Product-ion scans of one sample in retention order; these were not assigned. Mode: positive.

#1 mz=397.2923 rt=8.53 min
184.072   60, 196.928   31, 197.931   15, 206.931   14, 214.939   63, 219.172   22, 232.949   13, 237.994   31, 240.010   12, 254.010   25, 256.003   100, 257.008   10, 264.269   25, 274.018   19

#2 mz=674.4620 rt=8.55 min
184.073   100, 226.147   4, 267.125   23, 323.184   35, 415.173   8, 416.181   5, 433.188   11, 471.234   17, 472.233   4, 489.248   5, 492.870   5, 527.301   7, 528.308   6, 570.743   4

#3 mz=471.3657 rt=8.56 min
111.067   8, 119.088   9, 123.116   8, 165.088   100, 166.092   8, 167.101   14, 181.121   55, 189.011   8, 200.900   8, 212.119   7, 235.129   8, 292.119   7, 303.959   9, 325.235   8

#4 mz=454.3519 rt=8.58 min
135.136   10, 177.162   100, 178.166   35, 189.166   55, 190.167   24, 194.930   9, 205.033   11, 234.025   11, 259.242   56, 260.242   40, 265.283   10, 280.307   9, 282.072   10, 300.179   10

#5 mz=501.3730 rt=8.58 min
151.081   5, 165.088   100, 181.120   19, 187.150   3, 221.130   3, 236.133   6, 253.178   12, 319.115   9, 325.233   15, 375.176   13, 410.888   3, 431.240   7, 487.295   3, 499.301   20

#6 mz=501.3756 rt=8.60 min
135.082   7, 145.007   5, 163.072   7, 165.087   100, 167.105   5, 181.119   18, 253.177   21, 302.105   6, 319.112   10, 325.230   8, 329.752   5, 369.233   5, 375.170   20, 499.304   62

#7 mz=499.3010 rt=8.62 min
133.102   3, 165.090   10, 167.071   3, 181.119   16, 208.137   5, 225.941   3, 236.128   9, 253.173   3, 288.060   4, 309.258   4, 325.230   4, 372.943   4, 404.224   3, 499.300   100

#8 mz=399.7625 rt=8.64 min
95.085   9, 184.074   88, 214.940   14, 237.990   14, 256.002   100, 264.269   33, 274.013   52, 328.193   7, 370.246   33, 370.746   8, 379.250   27, 379.752   11, 388.253   15, 388.750   8

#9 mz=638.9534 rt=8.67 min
117.091   53, 138.056   26, 175.133   100, 186.122   54, 215.173   23, 233.171   58, 389.248   43, 390.250   29, 447.293   83, 448.297   30, 500.390   22, 505.328   34, 505.355   32, 563.376   31

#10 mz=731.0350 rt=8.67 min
184.073   75, 211.039   8, 461.786   11, 470.783   43, 471.283   30, 471.782   19, 502.486   8, 520.507   17, 521.263   9, 521.510   16, 668.500   10, 727.555   16, 729.382   10, 731.036   100

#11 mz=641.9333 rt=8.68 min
186.125   24, 233.174   23, 273.185   13, 331.204   12, 332.223   14, 389.249   28, 447.292   47, 505.334   34, 506.342   17, 545.789   13, 563.368   24, 621.422   27, 638.947   15, 641.934   100

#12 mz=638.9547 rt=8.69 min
115.074   29, 117.092   46, 173.119   24, 175.130   100, 186.124   37, 215.171   20, 233.172   67, 389.247   35, 447.292   73, 505.324   53, 506.333   23, 563.382   23, 619.397   23, 621.411   24

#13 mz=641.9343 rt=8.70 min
117.090   15, 175.130   22, 186.121   26, 233.173   27, 331.211   27, 387.238   16, 389.247   21, 445.268   18, 447.293   77, 505.333   29, 546.366   17, 563.371   32, 621.413   27, 641.931   100

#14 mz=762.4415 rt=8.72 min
184.071   17, 186.078   12, 231.023   10, 332.182   19, 350.199   13, 367.200   11, 367.329   11, 392.214   11, 460.232   11, 537.268   13, 542.499   18, 581.504   11, 702.403   11, 762.441   100

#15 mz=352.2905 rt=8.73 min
86.097   13, 87.100   4, 107.086   5, 125.000   19, 154.094   5, 163.168   4, 184.073   100, 185.074   8, 249.028   4, 256.276   4, 257.268   5, 264.269   88, 265.269   19, 309.166   4

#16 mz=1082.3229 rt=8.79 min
418.291   100, 419.304   47, 504.329   7, 546.336   8, 600.553   9, 603.393   20, 604.406   7, 685.439   20, 687.437   10, 704.583   11, 725.559   11, 893.592   7, 1080.530   7, 1082.325   9

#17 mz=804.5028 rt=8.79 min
140.069   13, 178.123   11, 184.074   100, 204.084   11, 256.009   13, 418.296   29, 461.191   10, 478.192   16, 519.266   9, 522.270   13, 536.276   20, 537.272   62, 538.281   17, 745.476   16

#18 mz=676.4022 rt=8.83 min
184.073   100, 295.115   7, 307.183   6, 337.277   6, 495.262   20, 536.502   8, 551.323   28, 552.326   6, 607.397   12, 616.379   22, 651.870   6, 663.449   24, 674.381   11, 676.400   76

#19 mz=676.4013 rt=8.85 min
96.081   6, 133.094   8, 184.074   100, 185.078   12, 306.173   6, 439.204   10, 495.265   34, 536.515   8, 551.318   37, 607.392   52, 616.387   21, 663.456   13, 673.439   6, 676.401   17

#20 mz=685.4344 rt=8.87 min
141.074   2, 184.073   19, 435.299   2, 495.304   2, 496.245   3, 496.273   3, 511.308   2, 552.332   3, 553.331   4, 608.384   3, 608.417   3, 609.393   6, 665.467   4, 685.432   100

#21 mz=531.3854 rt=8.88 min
139.041   5, 163.148   6, 177.088   100, 185.073   7, 193.118   11, 211.058   7, 221.124   7, 264.267   8, 269.135   6, 281.176   15, 309.204   7, 330.196   6, 337.233   6, 376.335   6

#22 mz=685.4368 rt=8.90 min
177.122   2, 184.071   24, 213.003   2, 383.161   2, 416.280   2, 495.256   2, 496.263   5, 497.277   2, 552.336   6, 553.317   3, 608.398   4, 609.400   4, 665.466   8, 685.436   100

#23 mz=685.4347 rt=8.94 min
98.985   1, 184.073   12, 435.282   1, 496.267   3, 497.270   2, 498.270   1, 552.333   2, 553.341   2, 607.434   3, 608.400   1, 609.394   2, 664.454   1, 665.458   2, 685.435   100

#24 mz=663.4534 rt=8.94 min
175.131   17, 184.074   37, 185.075   7, 439.205   22, 495.267   100, 496.260   21, 523.469   9, 524.483   7, 551.329   92, 552.333   27, 607.393   49, 608.388   9, 608.430   7, 663.450   21

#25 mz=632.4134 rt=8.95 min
107.086   10, 169.061   10, 193.121   10, 244.139   11, 251.088   11, 264.270   16, 308.156   14, 309.155   16, 368.216   11, 379.274   12, 388.254   11, 460.273   23, 572.391   16, 632.410   100

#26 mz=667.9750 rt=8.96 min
117.090   96, 175.132   100, 184.073   62, 215.147   43, 233.175   69, 244.166   49, 251.185   37, 291.216   55, 331.211   44, 371.231   36, 379.226   37, 389.249   52, 447.292   63, 505.338   59

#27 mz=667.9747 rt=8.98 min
117.092   73, 175.132   81, 233.177   100, 291.217   75, 313.199   32, 361.212   34, 362.214   36, 389.255   68, 447.288   97, 496.266   35, 505.330   67, 553.320   34, 563.380   50, 608.393   61

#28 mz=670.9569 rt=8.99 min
157.101   20, 215.146   21, 233.179   25, 244.161   27, 255.163   28, 313.201   33, 389.251   47, 390.255   29, 447.287   37, 505.332   29, 563.367   30, 620.405   19, 621.405   31, 670.954   100

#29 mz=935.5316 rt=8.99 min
184.072   6, 255.192   4, 307.012   6, 326.209   5, 389.192   7, 471.282   4, 580.856   5, 657.169   5, 663.444   5, 663.605   5, 686.510   4, 758.481   4, 808.972   5, 935.528   100

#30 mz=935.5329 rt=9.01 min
184.071   13, 272.151   7, 431.096   8, 502.349   6, 571.331   8, 574.698   7, 596.890   8, 725.541   8, 740.519   8, 744.566   7, 745.398   8, 793.462   7, 862.959   7, 935.526   100

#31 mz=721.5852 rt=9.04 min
86.098   4, 146.980   7, 184.072   100, 185.077   8, 359.260   5, 520.512   6, 542.493   30, 551.338   4, 581.492   4, 607.391   4, 666.481   22, 667.491   5, 718.436   6, 719.447   4

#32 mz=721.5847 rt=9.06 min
86.097   3, 146.984   6, 184.074   100, 185.081   7, 279.267   4, 359.255   3, 495.267   3, 542.487   31, 551.335   3, 607.389   3, 663.450   3, 666.481   27, 667.479   4, 718.459   4

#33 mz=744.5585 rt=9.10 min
86.098   7, 109.064   7, 111.116   7, 147.118   7, 176.988   7, 184.074   100, 185.076   12, 307.203   8, 345.151   8, 361.273   20, 599.494   9, 682.457   9, 741.504   16, 744.565   9

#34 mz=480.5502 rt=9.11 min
102.090   8, 140.066   7, 159.078   18, 177.097   7, 185.096   8, 192.997   8, 238.183   8, 262.820   8, 264.277   7, 314.160   7, 325.061   7, 373.213   6, 478.348   7, 480.554   100

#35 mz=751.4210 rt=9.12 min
90.092   15, 124.999   10, 181.086   13, 184.073   100, 209.077   10, 283.115   9, 361.276   33, 362.278   17, 411.129   13, 692.509   16, 748.547   10, 749.430   10, 749.518   10, 751.424   64

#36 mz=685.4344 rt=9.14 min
86.096   1, 117.090   1, 149.058   1, 184.073   25, 267.117   2, 288.135   1, 325.016   1, 496.269   1, 497.275   1, 552.341   2, 553.343   1, 608.411   1, 665.462   3, 685.434   100

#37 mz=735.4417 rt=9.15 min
184.073   36, 185.073   7, 341.303   18, 342.309   15, 378.290   6, 381.296   100, 385.277   5, 511.277   3, 521.266   6, 537.271   7, 538.277   4, 732.484   6, 733.435   4, 735.444   32

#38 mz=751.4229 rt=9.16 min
104.107   7, 184.074   100, 184.122   10, 209.085   10, 342.299   7, 349.272   7, 359.263   9, 361.273   14, 362.280   17, 388.255   13, 393.294   48, 689.439   8, 749.440   29, 751.432   11

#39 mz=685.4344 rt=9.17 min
184.074   22, 309.148   1, 327.138   2, 334.161   1, 496.270   2, 497.287   1, 544.498   1, 551.326   1, 552.339   2, 553.337   4, 608.394   2, 609.398   3, 665.465   2, 685.433   100

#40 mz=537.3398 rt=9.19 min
139.075   11, 149.103   11, 190.119   13, 195.066   11, 208.130   18, 213.077   27, 236.130   32, 237.110   11, 254.138   19, 278.148   9, 296.151   10, 425.214   24, 535.328   15, 537.339   100

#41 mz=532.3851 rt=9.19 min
139.077   12, 165.057   5, 167.067   9, 182.074   4, 185.082   11, 193.049   13, 195.066   6, 196.070   7, 211.063   6, 213.076   100, 235.176   6, 255.139   4, 269.138   11, 485.400   5

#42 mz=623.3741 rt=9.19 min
239.090   39, 257.098   14, 279.133   15, 298.167   14, 421.260   18, 448.213   12, 456.162   11, 477.992   13, 540.004   14, 558.019   12, 567.321   13, 620.504   25, 621.358   24, 623.376   100

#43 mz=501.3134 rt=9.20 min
132.989   7, 137.057   8, 143.087   7, 154.123   9, 189.011   9, 205.007   8, 217.123   7, 249.076   8, 256.006   8, 357.215   7, 374.226   8, 383.114   9, 413.237   11, 501.318   100

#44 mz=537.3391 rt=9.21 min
149.099   8, 165.053   11, 193.120   8, 208.065   8, 213.073   16, 236.125   66, 254.139   32, 282.284   13, 296.147   14, 366.203   9, 475.293   21, 477.314   11, 535.324   16, 537.342   100

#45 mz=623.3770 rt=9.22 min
91.038   11, 239.093   56, 247.022   12, 257.098   19, 308.146   15, 311.291   11, 324.330   13, 340.179   12, 477.291   12, 478.321   11, 540.004   45, 558.027   13, 621.360   19, 623.372   100

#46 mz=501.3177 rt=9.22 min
95.086   7, 123.083   8, 165.086   6, 174.098   6, 208.017   7, 218.993   6, 243.078   8, 248.818   7, 291.152   7, 306.056   7, 327.861   6, 340.184   9, 499.335   7, 501.315   100

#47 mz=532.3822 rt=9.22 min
103.056   8, 165.053   14, 185.081   9, 193.048   20, 195.069   22, 211.056   16, 213.075   100, 269.139   13, 276.935   7, 285.132   8, 341.194   8, 423.194   9, 475.304   11, 490.310   7

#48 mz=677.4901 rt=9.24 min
140.064   4, 184.073   59, 185.086   4, 383.352   3, 407.305   3, 507.831   4, 551.326   27, 552.414   4, 560.401   3, 607.387   45, 608.401   14, 663.450   100, 664.454   24, 675.535   4

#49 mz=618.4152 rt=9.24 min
233.006   64, 233.113   62, 257.114   76, 264.267   100, 289.935   54, 295.145   48, 297.282   49, 311.155   57, 313.158   63, 379.208   49, 539.993   87, 557.394   86, 558.393   92, 601.486   75

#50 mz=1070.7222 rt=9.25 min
184.072   11, 407.278   4, 411.235   7, 537.329   6, 566.545   5, 567.545   6, 584.556   100, 585.563   27, 685.424   5, 726.563   5, 779.534   4, 908.672   4, 1067.569   9, 1068.614   5

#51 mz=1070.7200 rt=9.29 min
282.277   4, 318.312   4, 407.274   4, 566.546   14, 567.549   6, 568.552   4, 584.558   100, 585.563   41, 586.564   16, 725.551   3, 747.610   4, 779.527   3, 1067.595   6, 1068.583   6

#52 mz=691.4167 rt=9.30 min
184.074   94, 185.077   10, 249.117   2, 279.127   4, 281.137   3, 358.299   3, 446.189   3, 447.191   6, 550.515   5, 552.527   2, 688.426   2, 689.442   3, 689.562   3, 691.416   100

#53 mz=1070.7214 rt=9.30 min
318.299   4, 407.279   4, 411.164   4, 566.550   15, 567.554   7, 584.558   100, 585.560   53, 586.566   11, 727.590   3, 728.561   3, 746.608   7, 909.665   4, 1067.572   8, 1068.575   5

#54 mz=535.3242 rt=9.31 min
151.073   11, 165.054   17, 195.061   13, 211.056   30, 212.065   10, 213.074   16, 214.081   14, 235.167   28, 256.265   10, 282.274   13, 381.272   10, 423.196   30, 479.272   15, 535.321   100

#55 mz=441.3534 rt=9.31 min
123.117   4, 125.024   8, 167.031   8, 185.907   5, 195.094   5, 203.141   4, 219.179   4, 237.121   4, 311.187   4, 321.045   5, 328.195   11, 335.156   4, 439.363   5, 441.353   100

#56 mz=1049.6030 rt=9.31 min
211.139   12, 283.277   6, 325.209   6, 385.189   6, 387.278   6, 536.326   6, 573.341   6, 642.859   6, 703.436   5, 725.554   6, 817.975   5, 830.585   6, 978.431   6, 1049.598   100

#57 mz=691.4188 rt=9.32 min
184.073   100, 185.076   9, 185.156   2, 186.078   2, 280.134   2, 327.141   3, 358.304   2, 389.249   2, 446.180   2, 447.182   3, 550.516   8, 629.411   2, 689.472   2, 691.419   36

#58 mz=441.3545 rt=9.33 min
97.025   5, 135.119   4, 149.060   4, 167.099   4, 238.883   4, 248.121   4, 251.151   4, 286.073   4, 328.190   12, 353.680   4, 372.181   4, 389.126   4, 392.298   4, 441.354   100

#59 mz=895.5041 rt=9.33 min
184.071   11, 325.001   21, 349.152   10, 367.198   10, 409.184   13, 428.205   12, 482.798   8, 546.463   9, 570.565   10, 599.334   11, 726.557   10, 892.530   11, 893.496   17, 895.498   100

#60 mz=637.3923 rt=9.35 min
193.085   5, 209.087   6, 210.089   5, 211.097   92, 212.096   13, 213.101   5, 229.106   6, 269.144   7, 271.114   11, 292.154   6, 465.246   5, 577.377   8, 635.378   22, 637.387   100

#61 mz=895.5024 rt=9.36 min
178.116   8, 230.139   8, 349.161   26, 350.162   12, 546.474   9, 606.130   8, 725.558   8, 727.565   10, 766.531   8, 835.472   10, 850.506   8, 892.535   10, 893.483   12, 895.498   100

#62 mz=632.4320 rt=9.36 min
165.088   8, 203.181   5, 205.086   6, 209.082   11, 211.097   100, 212.098   8, 251.091   7, 271.117   18, 284.155   6, 285.161   5, 331.148   6, 351.115   6, 518.276   5, 573.402   5

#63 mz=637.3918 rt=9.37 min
181.084   10, 209.081   13, 211.096   100, 212.098   37, 224.099   10, 251.092   18, 271.117   41, 293.228   11, 340.180   11, 351.105   16, 576.380   12, 577.366   15, 635.376   86, 637.392   91

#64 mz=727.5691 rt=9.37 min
146.983   16, 184.073   100, 523.472   10, 542.490   20, 543.489   7, 544.507   18, 545.456   7, 666.481   20, 667.493   7, 668.496   20, 669.445   15, 669.498   16, 725.549   8, 727.572   16

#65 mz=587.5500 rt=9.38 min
129.059   5, 140.953   6, 152.106   7, 154.092   5, 239.103   5, 250.126   5, 256.118   10, 359.263   5, 373.749   10, 394.257   6, 412.077   6, 471.360   5, 530.328   5, 587.548   100

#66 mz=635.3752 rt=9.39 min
193.087   16, 207.139   9, 209.081   43, 211.096   11, 251.090   24, 252.091   10, 271.118   14, 283.264   9, 398.184   8, 575.357   16, 576.355   13, 632.407   46, 633.417   25, 635.372   100

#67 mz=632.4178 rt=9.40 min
184.073   8, 191.071   9, 209.081   100, 211.096   8, 251.093   35, 271.121   8, 309.152   15, 314.141   8, 463.216   8, 516.331   10, 520.283   7, 572.390   24, 630.410   8, 632.417   88

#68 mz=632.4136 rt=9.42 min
193.122   7, 209.086   19, 211.092   9, 242.105   7, 251.092   39, 252.095   8, 253.104   11, 308.151   8, 460.256   7, 463.357   9, 572.383   24, 575.360   8, 630.390   14, 632.418   100

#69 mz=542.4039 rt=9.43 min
128.070   13, 156.067   29, 165.055   24, 183.066   100, 184.077   19, 185.084   25, 212.131   17, 240.121   43, 258.135   64, 259.134   17, 328.207   14, 370.255   78, 482.387   41, 483.391   19

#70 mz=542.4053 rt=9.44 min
139.071   14, 156.066   33, 165.052   18, 167.072   30, 183.066   100, 185.081   42, 240.125   20, 258.132   58, 259.134   15, 264.122   15, 265.134   8, 370.260   63, 482.380   27, 483.404   11

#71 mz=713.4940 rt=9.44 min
184.074   100, 242.151   9, 288.159   9, 306.172   19, 334.162   27, 350.157   9, 352.170   23, 389.259   8, 408.229   17, 409.237   10, 542.325   10, 650.475   9, 654.462   17, 668.493   10

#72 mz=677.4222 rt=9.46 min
184.074   28, 265.139   7, 266.150   6, 311.146   7, 495.270   10, 496.276   5, 505.275   10, 551.328   9, 552.324   4, 607.390   18, 617.401   17, 618.408   10, 663.454   9, 677.423   100

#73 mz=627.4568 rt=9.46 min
218.156   10, 244.130   19, 245.139   9, 248.130   9, 262.144   15, 263.153   9, 266.140   42, 280.155   13, 290.136   34, 308.149   100, 309.148   26, 364.209   10, 518.270   11, 572.393   9

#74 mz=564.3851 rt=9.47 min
258.133   9, 281.297   12, 282.277   87, 283.285   21, 309.322   10, 310.309   100, 311.313   11, 327.336   11, 370.259   24, 392.234   13, 482.390   19, 504.360   32, 505.371   9, 564.383   35

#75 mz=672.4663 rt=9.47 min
184.077   24, 193.047   12, 219.133   28, 247.134   68, 265.143   71, 266.146   24, 279.157   12, 293.138   67, 294.135   13, 311.146   100, 312.148   46, 313.154   18, 507.409   18, 669.512   18

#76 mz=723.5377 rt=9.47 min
117.090   24, 157.122   29, 175.133   30, 184.071   100, 233.176   33, 337.273   47, 359.257   30, 364.266   21, 583.508   21, 666.486   42, 668.500   28, 720.451   25, 720.575   28, 721.579   21

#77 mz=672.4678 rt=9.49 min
220.140   11, 229.126   7, 247.132   34, 265.144   74, 266.146   24, 275.127   19, 282.108   11, 293.137   46, 311.150   100, 312.158   20, 340.230   9, 507.409   14, 669.518   10, 670.523   7

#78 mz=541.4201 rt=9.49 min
163.110   19, 183.063   18, 190.123   35, 192.138   44, 218.123   11, 220.095   16, 236.130   27, 237.127   10, 262.106   15, 263.113   19, 264.122   100, 265.127   10, 282.133   25, 432.229   11

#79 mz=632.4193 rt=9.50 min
193.085   9, 211.097   100, 212.096   11, 216.138   6, 262.146   7, 266.137   5, 290.140   6, 293.173   5, 308.150   7, 520.292   5, 572.389   18, 573.391   5, 630.391   9, 632.414   77

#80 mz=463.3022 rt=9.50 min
112.049   10, 113.060   9, 141.055   24, 142.061   8, 157.087   7, 181.059   7, 189.136   8, 213.072   8, 215.132   8, 281.051   7, 351.181   20, 353.198   10, 405.287   13, 463.300   100

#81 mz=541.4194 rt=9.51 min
137.065   10, 163.112   8, 165.054   7, 168.100   6, 183.066   25, 190.123   10, 192.138   28, 218.115   7, 236.129   16, 262.105   18, 263.110   9, 264.123   100, 265.124   19, 282.133   19

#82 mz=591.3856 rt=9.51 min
104.109   4, 247.098   6, 249.117   5, 250.128   4, 253.182   4, 285.131   5, 419.245   11, 479.264   18, 531.360   20, 532.371   5, 587.535   11, 588.548   27, 589.547   13, 591.385   100

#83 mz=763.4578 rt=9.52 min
184.073   100, 185.077   7, 291.159   8, 492.217   8, 622.493   7, 623.505   16, 624.509   9, 625.522   11, 644.415   6, 703.432   6, 728.508   12, 760.504   6, 761.509   6, 763.462   72

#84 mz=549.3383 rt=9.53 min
147.045   10, 165.054   20, 183.067   72, 185.080   14, 265.070   16, 377.194   20, 379.204   12, 437.218   21, 489.317   16, 490.317   12, 491.337   19, 546.371   95, 547.379   57, 549.339   100

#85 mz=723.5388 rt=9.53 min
175.132   44, 184.074   100, 186.121   19, 233.176   34, 291.217   16, 337.275   34, 359.259   26, 388.260   15, 563.379   19, 583.501   30, 666.472   19, 668.501   32, 669.441   19, 721.577   15

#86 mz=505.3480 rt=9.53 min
190.881   5, 196.101   5, 223.106   9, 249.113   5, 261.076   5, 282.112   5, 337.314   6, 347.219   5, 393.223   55, 394.222   7, 485.377   7, 503.325   10, 503.372   6, 505.346   100

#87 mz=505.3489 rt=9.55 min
124.090   7, 223.102   9, 225.046   7, 252.266   6, 276.114   5, 279.087   8, 333.043   7, 363.809   6, 393.223   39, 394.239   5, 457.411   5, 503.338   36, 503.398   9, 505.351   100

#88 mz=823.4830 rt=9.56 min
157.086   6, 184.073   49, 305.987   6, 666.462   6, 695.480   10, 696.471   10, 754.515   9, 755.530   10, 763.484   6, 767.523   7, 819.512   15, 820.503   11, 821.468   12, 823.481   100

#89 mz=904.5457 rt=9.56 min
184.075   4, 211.198   4, 355.264   4, 358.196   7, 392.210   4, 424.210   4, 436.229   4, 483.234   5, 526.255   4, 559.326   4, 732.478   4, 844.507   5, 845.517   5, 904.541   100

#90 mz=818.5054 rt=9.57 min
184.073   49, 337.168   6, 350.198   5, 362.194   5, 369.154   6, 392.207   9, 393.211   5, 533.281   5, 570.337   6, 675.528   5, 757.490   5, 759.484   5, 814.574   5, 818.500   100

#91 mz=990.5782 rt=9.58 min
116.082   8, 145.105   5, 379.258   6, 384.236   6, 409.217   6, 439.286   6, 565.286   12, 569.250   8, 668.492   8, 728.532   6, 729.523   6, 930.560   6, 988.573   7, 990.570   100

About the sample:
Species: Homo sapiens
Instrument: maXis
Method: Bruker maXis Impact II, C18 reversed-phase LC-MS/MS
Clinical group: cystic fibrosis
Material: sputum
Extract: ethyl acetate and methanol
Project: Longitudinal CF Sputum Samples
MassIVE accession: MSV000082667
